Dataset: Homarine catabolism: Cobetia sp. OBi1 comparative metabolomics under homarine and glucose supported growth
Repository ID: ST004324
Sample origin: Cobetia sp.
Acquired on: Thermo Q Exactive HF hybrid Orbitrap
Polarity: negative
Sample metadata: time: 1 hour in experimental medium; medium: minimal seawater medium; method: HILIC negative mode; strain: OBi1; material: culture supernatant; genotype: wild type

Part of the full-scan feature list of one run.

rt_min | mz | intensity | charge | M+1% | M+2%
8.25 | 176.993 | 1.2e7 | 2 | 15 | -
8.25 | 354.996 | 5.8e5 | - | - | -
8.27 | 166.054 | 1.6e6 | - | - | -
8.30 | 61.987 | 4.6e6 | - | - | -
8.30 | 96.976 | 8.2e5 | - | - | -
8.31 | 95.979 | 1.2e6 | - | - | -
8.34 | 106.040 | 5.4e6 | 1 | 5 | -
8.34 | 83.024 | 1.7e6 | - | - | -
8.34 | 107.035 | 1.4e6 | - | - | -
8.34 | 109.040 | 1.2e6 | - | - | -
8.34 | 91.029 | 7.9e5 | - | - | -
8.34 | 145.051 | 6.3e5 | - | - | -
8.34 | 65.013 | 6.2e5 | - | - | -
8.34 | 82.040 | 6.2e5 | - | - | -
8.38 | 153.039 | 8.3e5 | - | - | -
8.39 | 96.976 | 8.1e5 | - | - | -
8.45 | 61.987 | 4.7e6 | - | - | -
8.51 | 96.976 | 7.6e5 | - | - | -
8.51 | 205.997 | 5.5e5 | 2 | 21 | -
8.59 | 177.981 | 6.5e5 | - | - | -
8.64 | 167.057 | 6.7e5 | - | - | -
8.68 | 80.964 | 9.8e5 | - | - | -
8.71 | 190.991 | 8.2e5 | - | - | -
8.73 | 61.987 | 4.6e6 | - | - | -
8.73 | 129.018 | 7.8e5 | - | - | -
8.77 | 115.003 | 8.1e5 | - | - | -
8.82 | 76.969 | 2.7e6 | - | - | -
8.82 | 132.056 | 1.2e6 | - | - | -
8.82 | 145.051 | 7.6e5 | - | - | -
8.83 | 107.035 | 1.8e6 | - | - | -
8.83 | 131.035 | 7.1e5 | - | - | -
8.83 | 130.040 | 5.6e5 | - | - | -
8.83 | 120.056 | 5.6e5 | - | - | -
8.87 | 230.013 | 8.6e6 | - | - | -
8.87 | 403.979 | 6.1e5 | - | - | -
8.91 | 115.003 | 1.4e6 | 1 | 6 | -
8.91 | 95.979 | 1.3e6 | - | - | -
8.91 | 96.976 | 8.3e5 | - | - | -
8.91 | 116.928 | 7.4e5 | - | - | -
8.91 | 231.016 | 7.0e5 | 1 | 14 | -
8.96 | 61.987 | 4.7e6 | - | - | -
9.05 | 95.975 | 1.8e6 | - | - | -
9.16 | 96.976 | 7.6e5 | - | - | -
9.16 | 65.013 | 6.8e5 | - | - | -
9.25 | 83.024 | 1.5e6 | - | - | -
9.25 | 109.040 | 1.5e6 | 1 | 7 | -
9.26 | 106.040 | 7.5e6 | 1 | 5 | -
9.26 | 91.029 | 1.1e6 | - | - | -
9.26 | 105.045 | 6.2e5 | - | - | -
9.26 | 171.067 | 5.8e5 | - | - | -
9.29 | 61.987 | 4.1e6 | - | - | -
9.37 | 61.987 | 4.2e6 | - | - | -
9.40 | 128.032 | 2.8e6 | - | - | -
9.40 | 221.024 | 1.4e6 | 1 | 8 | -
9.40 | 96.976 | 8.1e5 | - | - | -
9.46 | 141.066 | 4.4e6 | 1 | 7 | -
9.63 | 61.987 | 4.2e6 | - | - | -
9.75 | 95.979 | 1.2e6 | - | - | -
9.75 | 80.964 | 8.3e5 | - | - | -
9.79 | 109.040 | 1.2e6 | - | - | -
9.83 | 91.029 | 9.5e5 | - | - | -
9.89 | 61.987 | 4.2e6 | - | - | -
9.92 | 107.035 | 2.1e6 | - | - | -
9.94 | 109.040 | 1.4e6 | - | - | -
9.94 | 145.051 | 8.4e5 | - | - | -
9.94 | 92.024 | 5.8e5 | - | - | -
9.94 | 65.013 | 5.8e5 | - | - | -
9.96 | 120.056 | 6.7e5 | - | - | -
9.97 | 61.987 | 4.1e6 | - | - | -
10.03 | 61.987 | 4.1e6 | - | - | -
10.14 | 96.976 | 8.5e5 | - | - | -
10.20 | 61.987 | 3.8e6 | - | - | -
10.23 | 165.019 | 4.4e6 | 1 | 10 | -
10.23 | 121.029 | 1.6e6 | - | - | -
10.43 | 109.040 | 1.5e6 | - | - | -
10.43 | 91.029 | 1.1e6 | - | - | -
10.45 | 61.987 | 4.0e6 | - | - | -
10.45 | 80.964 | 9.7e5 | - | - | -
10.53 | 229.018 | 2.5e6 | 1 | 10 | 5
10.56 | 61.987 | 4.2e6 | - | - | -
10.65 | 61.987 | 3.8e6 | - | - | -
10.66 | 351.042 | 3.9e6 | 1 | 11 | 2
10.74 | 194.906 | 5.7e5 | - | - | -
10.77 | 91.029 | 1.0e6 | 1 | 7 | -
10.83 | 106.040 | 6.7e6 | 1 | 6 | -
10.83 | 107.035 | 2.2e6 | - | - | -
10.83 | 83.024 | 1.9e6 | - | - | -
10.83 | 109.040 | 1.8e6 | - | - | -
10.83 | 145.051 | 1.0e6 | - | - | -
10.83 | 65.013 | 8.0e5 | - | - | -
10.83 | 68.013 | 6.5e5 | - | - | -
10.83 | 92.024 | 6.5e5 | - | - | -
10.83 | 82.040 | 5.9e5 | - | - | -
10.83 | 82.029 | 5.7e5 | - | - | -
10.83 | 105.045 | 5.6e5 | - | - | -
10.86 | 107.035 | 1.9e6 | - | - | -
10.86 | 132.056 | 1.2e6 | 1 | 8 | -
10.99 | 95.979 | 1.2e6 | - | - | -
11.02 | 83.024 | 1.2e6 | - | - | -
11.08 | 83.024 | 1.4e6 | - | - | -
